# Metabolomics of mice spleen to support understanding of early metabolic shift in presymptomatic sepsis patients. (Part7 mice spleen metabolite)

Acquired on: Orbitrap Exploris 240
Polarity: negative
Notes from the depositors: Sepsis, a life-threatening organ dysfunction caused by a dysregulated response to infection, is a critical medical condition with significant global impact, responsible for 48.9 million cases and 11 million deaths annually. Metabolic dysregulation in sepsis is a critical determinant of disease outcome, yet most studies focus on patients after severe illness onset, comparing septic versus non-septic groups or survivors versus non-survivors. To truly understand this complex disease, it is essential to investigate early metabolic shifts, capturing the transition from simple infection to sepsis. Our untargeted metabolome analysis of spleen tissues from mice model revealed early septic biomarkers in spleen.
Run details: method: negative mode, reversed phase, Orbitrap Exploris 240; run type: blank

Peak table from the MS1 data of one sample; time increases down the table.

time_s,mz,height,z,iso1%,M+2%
749,790.696,3.7e4,-,-,-
749,530.792,3.6e4,-,-,-
749,450.842,3.3e4,-,-,-
749,154.974,3.3e4,-,-,-
749,147.942,3.0e4,-,-,-
749,180.919,2.6e4,-,-,-
750,462.878,8.4e4,-,-,-
750,667.705,4.2e4,-,-,-
750,186.888,4.2e4,-,-,-
750,404.954,3.7e4,-,-,-
750,114.949,3.4e4,-,-,-
751,619.767,5.8e4,-,-,-
751,617.767,3.2e4,-,-,-
751,414.851,3.1e4,-,-,-
751,189.940,3.0e4,-,-,-
751,260.917,4.2e4,-,-,-
751,493.819,3.6e4,-,-,-
751,579.813,3.0e4,-,-,-
751,343.893,3.0e4,-,-,-
751,482.811,2.4e4,-,-,-
752,212.921,5.3e4,-,-,-
752,489.826,4.9e4,-,-,-
752,208.977,3.4e4,-,-,-
752,483.793,3.2e4,-,-,-
753,292.883,3.5e4,-,-,-
753,538.801,2.8e4,-,-,-
753,257.920,4.9e4,-,-,-
753,186.934,3.9e4,-,-,-
753,130.984,2.8e4,-,-,-
753,214.926,2.6e4,-,-,-
754,394.818,3.8e4,-,-,-
754,348.839,3.4e4,-,-,-
754,141.936,3.3e4,-,-,-
754,260.902,3.0e4,-,-,-
754,220.945,2.9e4,-,-,-
754,351.904,2.5e4,-,-,-
755,256.868,3.5e4,-,-,-
755,177.952,3.0e4,-,-,-
755,230.905,2.8e4,-,-,-
755,137.896,2.6e4,-,-,-
